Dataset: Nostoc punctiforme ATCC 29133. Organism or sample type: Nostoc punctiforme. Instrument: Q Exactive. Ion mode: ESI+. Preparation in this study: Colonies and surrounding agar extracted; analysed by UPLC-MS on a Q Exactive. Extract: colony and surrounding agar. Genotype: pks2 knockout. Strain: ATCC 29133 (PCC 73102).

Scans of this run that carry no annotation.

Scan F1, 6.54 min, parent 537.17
91.0579=30
92.0395=39
107.9667=122
167.0549=179
168.0559=20
223.0633=24
239.0948=26
281.0507=26
282.9044=38
299.0605=485
300.0619=118
300.9142=24
301.0584=67
344.9753=20
346.9370=35
359.0284=56
364.9453=36
368.8864=90
374.9031=36
410.8407=127
415.0354=105
416.0366=26
428.8518=1000
446.8625=929
450.8217=27
451.8687=96
464.8723=205
466.8184=24
467.8035=99
468.8101=32
469.7987=27
472.8080=23
477.7899=24
485.8151=83
495.7983=125
496.8033=62

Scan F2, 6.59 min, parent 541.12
107.9663=49
282.9010=43
355.9943=46
368.8857=68
370.8809=50
389.8466=55
410.8413=46
424.8271=55
428.8510=1000
429.8522=571
430.8470=533
431.8456=62
432.8435=58
446.8637=547
447.8606=264
448.8579=535
450.8557=77
452.8260=71
453.8154=53
454.8241=54
464.8724=61
466.8169=306
468.8144=80
470.8441=56
476.8155=70
496.8143=51
500.7924=51
541.1187=714

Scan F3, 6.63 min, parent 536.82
90.9768=39
91.0573=69
107.9666=187
149.0438=48
167.0547=302
223.0618=41
239.0933=52
250.9377=35
281.0488=39
282.9032=31
299.0597=1000
300.0611=339
300.9150=56
301.0580=61
313.2876=31
344.9749=68
359.0266=141
367.8823=37
415.0344=146
416.0370=41
421.8400=32
428.8518=423
446.8615=364
452.8248=38
454.8190=42
464.8717=38
467.8019=167
468.8062=133
473.7983=37
476.7919=38
477.7869=32
485.8121=220
494.8164=59
495.7958=225
512.8371=34
513.8079=61

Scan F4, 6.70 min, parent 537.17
90.9768=27
107.9667=86
167.0548=161
223.0632=29
239.0943=66
281.0495=27
282.9045=107
299.0604=441
300.0610=132
300.9141=76
301.0587=73
344.9714=31
359.0265=62
368.8844=55
374.9048=22
410.8410=98
415.0350=91
428.8515=1000
446.8625=824
451.8660=56
464.8733=211
467.8019=72
468.8053=22
472.8102=20
474.8015=22
485.8126=79
495.7997=91
496.8032=32

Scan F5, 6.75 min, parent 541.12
52.0822=38
77.9490=52
107.9667=57
179.0395=46
255.7213=52
270.0878=45
282.9032=79
318.2410=43
362.8837=57
368.8829=50
370.8754=83
409.8470=51
410.8441=57
420.8242=70
428.8521=1000
429.8502=535
430.8482=733
431.8492=75
432.8432=62
434.8235=78
446.8605=694
447.8627=348
448.8572=543
452.8228=239
454.8240=59
458.8057=77
464.8730=93
466.8167=310
471.8108=46
476.8073=81
541.1188=698

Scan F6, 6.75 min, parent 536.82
72.9391=27
73.0472=28
90.9771=37
91.0578=44
92.0461=63
107.9670=261
149.0442=56
167.0546=413
223.0643=77
237.1487=32
239.0945=50
281.0526=49
282.9052=123
299.0600=1000
300.0620=247
301.0615=143
344.9767=67
345.9748=33
359.0261=109
415.0358=186
416.0370=143
417.0299=38
428.8517=380
446.8635=279
450.8127=37
464.8661=36
466.8216=61
467.7978=57
468.8232=41
472.8088=40
485.8100=266
494.8165=48
495.7972=202
506.8167=63
508.8195=40
518.8105=47

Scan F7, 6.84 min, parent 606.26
92.0395=59
107.9669=91
196.0822=68
217.7608=28
220.0828=31
222.0972=37
232.9268=26
238.0923=393
239.0962=99
240.1081=1000
240.1327=37
241.1119=102
350.8905=142
352.9079=31
397.8889=26
430.8552=25
492.7990=36
496.7914=127
505.7839=33
509.0900=25
512.7787=32
514.7948=40
517.7770=82
518.7827=35
519.7785=26
524.7833=86
525.7658=36
531.7835=25
536.7788=32
537.7740=39
541.7717=34
542.7729=103
543.7645=25
548.7903=163
565.7410=51
566.7985=226

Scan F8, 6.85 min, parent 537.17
90.9769=31
91.0577=25
92.0400=44
107.9668=116
149.0442=31
167.0549=205
223.0622=26
239.0935=66
281.0487=31
282.9035=106
299.0604=572
300.0611=129
300.9153=26
301.0591=73
344.9767=68
359.0271=29
364.9453=25
368.8859=85
374.9015=25
410.8400=95
415.0351=119
417.0325=28
428.8514=1000
429.8557=25
446.8621=984
451.8672=71
457.8257=26
464.8726=204
466.8158=23
467.7992=96
469.8002=25
485.8126=102
494.8149=35
495.7986=105
497.7908=32
508.8181=27

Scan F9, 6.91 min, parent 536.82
91.0577=54
107.9666=186
113.9907=37
149.0447=46
167.0549=368
223.0618=44
239.0932=61
282.9060=55
299.0603=1000
300.0609=337
301.0585=154
344.9740=66
345.9740=32
359.0263=64
374.9033=56
386.8500=37
415.0326=264
416.0341=78
428.8494=363
446.8662=386
448.8062=39
450.8180=39
453.7827=35
464.8742=70
467.8022=183
476.7992=38
477.7856=69
478.7975=44
481.8009=50
485.8129=118
490.8189=44
494.8061=42
495.7957=192
496.8107=49
506.8229=39
513.8089=57

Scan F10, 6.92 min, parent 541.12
65.9602=49
107.9670=77
110.0712=71
192.2051=51
299.0604=68
301.0585=91
309.7299=51
362.8860=70
365.1109=62
368.8872=69
410.8393=207
412.3860=48
424.8320=65
425.8296=77
428.8511=1000
429.8536=542
430.8470=576
431.8488=62
434.8100=75
435.8178=58
440.8088=65
446.8605=622
447.8638=421
448.8609=576
452.8259=331
458.8043=59
459.8027=70
464.8749=67
466.8196=326
470.8322=68
478.7905=52
516.8203=72
541.1195=865

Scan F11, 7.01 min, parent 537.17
90.9770=24
91.0577=63
92.0394=40
107.9667=113
149.0449=28
167.0542=164
220.9337=23
239.0946=26
282.9032=101
299.0607=538
300.0605=126
300.9135=38
301.0582=98
344.9732=35
359.0270=38
362.8806=23
368.8859=36
410.8416=95
415.0349=110
416.0343=33
428.8514=1000
446.8620=841
451.8707=52
464.8742=178
467.8010=72
468.8073=38
469.8774=21
473.7977=23
476.8058=35
485.8105=102
495.7968=89
496.8041=35

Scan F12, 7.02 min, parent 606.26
107.9667=87
134.8634=27
168.0217=23
196.0827=51
201.8761=20
220.0821=97
222.0978=40
238.0921=811
239.0962=198
240.0851=42
240.1081=1000
241.1119=50
244.1905=25
350.8914=100
375.8957=25
452.8384=34
464.7966=25
480.8293=27
490.8033=54
505.7789=37
506.2890=40
507.2836=28
514.7920=39
516.2659=35
518.2972=26
524.7841=114
529.7900=33
530.7816=31
541.7665=52
542.7684=53
543.7712=36
546.7726=36
548.7889=107
558.7481=33
566.7977=294

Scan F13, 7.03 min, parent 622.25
84.0444=41
84.0782=40
90.9769=102
92.0460=91
107.9666=98
220.9345=52
256.1028=1000
257.1038=80
288.9207=209
350.8898=109
362.8830=60
428.8489=104
447.8593=76
450.8325=62
536.7769=77
541.7731=65
576.7582=67

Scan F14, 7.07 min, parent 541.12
52.0778=45
52.0805=52
107.9669=207
131.0277=52
136.8714=51
160.0794=58
275.1256=61
282.9014=95
369.8864=71
412.8362=80
428.8511=1000
429.8506=624
430.8489=636
432.8508=99
446.8629=487
447.8601=433
448.8590=581
449.8626=81
452.8266=343
453.8208=69
463.9889=63
464.8711=87
466.8190=361
468.8109=95
469.8016=61
475.2999=66
478.8004=62
541.1174=988

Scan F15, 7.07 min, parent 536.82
63.0283=27
90.9771=57
91.0573=52
107.9668=182
149.0437=58
167.0546=306
220.9340=33
232.9264=58
239.0942=62
281.0492=50
282.9022=39
299.0605=1000
300.0619=268
301.0586=62
311.1263=38
344.9739=53
359.0260=73
415.0352=189
416.0356=50
428.8514=323
436.8294=40
446.8628=260
449.8388=49
450.8229=46
452.8842=34
454.8101=42
467.8023=167
468.8053=57
472.7975=65
474.8151=45
477.7967=55
485.8115=208
486.8136=52
495.7975=268
496.8062=50

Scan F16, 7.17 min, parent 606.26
92.0398=45
107.9667=82
196.0821=69
220.0824=71
221.0854=21
222.0961=33
238.0925=825
239.0955=209
240.1082=1000
241.1111=126
342.9857=20
350.8907=124
435.8651=21
454.8465=24
490.7916=76
496.2757=20
496.7892=102
509.2816=22
512.7927=21
513.2893=22
514.7748=21
514.9111=24
517.7803=27
519.7946=26
524.7855=29
529.7553=23
530.7894=26
535.7908=31
536.7838=21
540.7885=28
541.7684=24
543.7725=29
548.7886=84
558.7869=25
566.8010=184
584.8133=21

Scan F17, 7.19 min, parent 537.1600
90.9767=25
91.0581=28
107.9667=132
167.0551=244
223.0634=42
239.0955=63
281.0480=28
282.9026=110
299.0601=632
300.0601=149
300.9131=45
301.0571=77
317.3708=21
344.9725=26
346.9707=22
359.0276=44
368.8848=73
374.9025=22
410.8407=133
415.0345=120
416.0392=28
417.0338=28
428.8510=1000
446.8620=840
451.8703=37
457.8267=22
464.8716=236
465.8148=26
466.8112=30
467.8004=36
469.8095=25
471.8109=25
477.7997=35
485.8090=45
495.7974=111
507.8147=31

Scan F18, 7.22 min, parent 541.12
70.9525=50
90.9769=95
107.9667=116
110.0712=78
148.0579=56
195.9939=50
282.9035=103
302.3233=55
335.3969=68
362.8846=73
370.8736=76
428.8517=1000
429.8499=373
430.8479=527
431.8511=114
432.8480=81
440.8098=68
446.8615=558
447.8595=240
448.8638=398
452.8241=316
454.8135=110
458.8073=65
466.8185=363
467.8193=79
468.8112=72
477.8040=80
539.1968=66
541.1191=910

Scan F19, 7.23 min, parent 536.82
90.9769=47
91.0578=70
92.0392=60
107.9667=192
149.0444=39
167.0548=365
168.0535=42
223.0625=61
232.9282=45
239.0946=146
282.9041=53
299.0605=1000
300.0607=279
301.0583=69
344.9725=79
359.0273=69
360.0281=35
374.9024=42
380.2653=44
415.0349=223
416.0351=52
428.8498=386
430.8310=46
436.8180=63
441.0013=44
446.8642=386
447.8179=36
456.8144=43
466.8169=52
467.8018=153
477.7930=51
485.8112=170
495.7959=262
506.8141=48
507.8189=48
508.8129=57

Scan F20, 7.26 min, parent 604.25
220.0817=113
238.0925=1000
239.0954=92
240.1086=156

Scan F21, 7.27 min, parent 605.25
92.0396=47
107.9669=25
196.0817=72
220.0818=175
238.0924=1000
239.0955=127
240.1083=615
350.8900=51
496.7872=24

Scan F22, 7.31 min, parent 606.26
107.9668=37
196.0817=86
220.0816=105
222.0982=37
238.0924=646
239.0959=131
240.1081=1000
241.1110=119
350.8911=69
514.7952=39
524.7820=38
548.7892=53
566.7952=82
584.8069=20

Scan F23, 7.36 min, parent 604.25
220.0821=158
238.0924=1000
239.0962=107
240.1081=175

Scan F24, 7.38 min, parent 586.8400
57.0235=71
86.0351=126
92.0395=158
101.0595=74
107.9669=145
134.0812=1000
155.0481=79
191.0587=78
219.1079=172
296.1331=792
297.1345=97
350.8893=103
454.8290=93
500.2294=313

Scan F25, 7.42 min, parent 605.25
196.0823=94
220.0821=151
222.0975=34
238.0925=1000
239.0954=136
240.1082=875
241.1111=41
350.8921=31

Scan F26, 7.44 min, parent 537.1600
91.0576=48
107.9668=181
149.0443=32
167.0547=178
223.0618=24
223.9604=22
232.9276=33
239.0936=45
282.9041=149
299.0606=548
300.0594=154
300.9141=44
301.0585=97
303.0042=26
321.0156=27
344.9755=28
359.0266=48
362.8834=22
367.8813=25
368.8845=35
374.8179=21
410.8420=105
415.0359=110
416.0348=33
428.8517=1000
446.8623=815
450.8231=40
451.8636=21
464.8731=211
467.8039=28
474.8058=26
485.8135=87
495.7980=88
496.7990=22
509.5594=23
517.8464=25

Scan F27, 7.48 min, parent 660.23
67.9343=59
69.0404=53
92.0464=140
125.9349=56
163.1070=107
591.0757=66
617.2229=120
660.2326=1000

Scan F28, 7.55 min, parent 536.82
90.9770=42
91.0576=51
107.9666=220
157.0826=55
167.0545=332
223.0631=43
239.0944=72
266.9642=40
282.9027=168
299.0602=1000
300.0608=327
300.9126=45
301.0553=86
302.9312=41
344.9749=79
359.0263=80
382.8637=50
415.0350=193
416.0349=65
428.8518=287
445.8157=57
446.8607=373
452.8228=51
452.8816=71
466.8125=49
467.8011=197
468.8028=46
472.8016=51
474.7995=45
477.7884=61
482.3025=59
485.8124=68
494.8138=72
495.7974=165
496.8013=57
506.8169=53

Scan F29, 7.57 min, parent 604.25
220.0820=126
238.0924=1000
239.0964=110
240.1087=139

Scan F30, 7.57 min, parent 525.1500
90.9770=72
92.0463=66
107.9668=79
131.0011=92
149.0114=229
219.0526=51
220.9335=87
229.0362=53
247.0483=178
261.0628=75
279.0740=695
288.9199=153
303.0739=245
321.0843=812
333.0831=288
339.0950=75
347.1002=574
348.1047=55
351.0938=280
365.1102=674
366.1138=62
387.0947=53
392.8571=205
405.1044=501
406.1111=64
419.1206=55
421.3222=46
423.1164=71
428.8522=79
457.8066=50
461.1296=714
462.1354=67
462.8140=52
479.1421=1000
480.1452=229
484.7971=51

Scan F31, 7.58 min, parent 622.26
81.0723=52
89.9431=49
107.9667=126
110.0713=72
157.8274=53
216.2270=49
238.0925=271
256.1030=1000
288.9201=239
348.3422=57
350.8915=123
424.9522=60
473.2427=62
536.7810=81

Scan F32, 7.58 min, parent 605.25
107.9668=34
196.0820=58
220.0817=129
238.0924=1000
239.0954=128
240.1082=617

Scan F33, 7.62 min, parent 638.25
90.9775=38
92.0384=67
96.0804=38
156.0512=109
163.9400=40
254.0866=596
272.0976=1000
273.1013=69
288.9210=51
350.8925=155
548.7762=49

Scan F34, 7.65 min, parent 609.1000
52.0152=52
107.9667=66
219.0530=334
221.0835=80
232.9263=97
239.0941=138
240.1084=1000
241.1112=639
250.9392=86
261.0548=96
283.9100=75
299.0596=166
329.6851=79
345.0143=280
355.0685=816
356.0713=100
363.0283=85
392.8629=66
463.1766=94
471.0502=86
479.1399=292
488.8006=116
489.0511=105
507.0695=98
516.9160=88
540.8002=97
563.0922=132

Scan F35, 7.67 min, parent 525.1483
107.9668=53
131.0013=112
149.0114=187
199.0272=44
215.0219=44
229.0379=65
247.0480=169
261.0630=98
279.0740=542
280.0770=49
288.9212=43
297.0842=51
303.0732=152
321.0840=625
322.0878=69
329.0883=23
333.0844=183
334.0887=23
335.1004=44
339.0949=80
347.1003=522
348.1025=88
351.0946=223
363.0949=103
365.1102=540
366.1125=103
375.0950=24
387.0945=67
405.1047=510
406.1095=83
419.1200=132
423.1153=69
461.1305=602
462.1333=150
479.1417=1000
480.1440=223

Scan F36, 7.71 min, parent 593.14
62.9533=53
90.9770=66
91.0576=204
107.9666=57
127.9106=55
167.0535=68
216.9804=60
245.8613=68
285.0081=128
288.9214=215
302.0990=60
355.0682=327
366.6596=66
369.0822=132
388.4633=64
401.1309=60
462.8161=63
463.1778=80
479.1403=75
479.7934=86
483.1131=98
487.7977=69
501.1241=1000
502.1217=122
506.8168=124
547.1297=252
548.1293=70

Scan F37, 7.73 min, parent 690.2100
92.0395=126
107.9667=69
278.0549=143
332.0641=57
408.0919=36
470.9196=40
482.1524=48
524.1642=1000
525.1679=162
643.1932=69
644.2009=63

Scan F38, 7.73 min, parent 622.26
68.0663=26
82.1127=26
107.9671=51
110.0709=42
182.0667=68
194.0656=69
212.0768=128
220.0821=42
238.0925=376
256.1028=1000
257.1060=70
288.9192=125
350.8909=125
418.1549=70
428.8519=70
431.7892=30
446.8621=38
481.5562=35

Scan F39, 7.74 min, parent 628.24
53.9127=15
63.9611=17
107.9664=38
110.0714=26
200.0442=18
218.0629=21
287.7896=20
301.8190=22
462.2194=23
626.2282=175
628.2392=1000

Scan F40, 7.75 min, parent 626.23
92.0460=64
110.0714=59
200.9170=29
240.1088=46
260.0739=34
352.0817=26
479.1353=31
506.8320=57
527.4792=29
543.7738=30
626.2248=1000
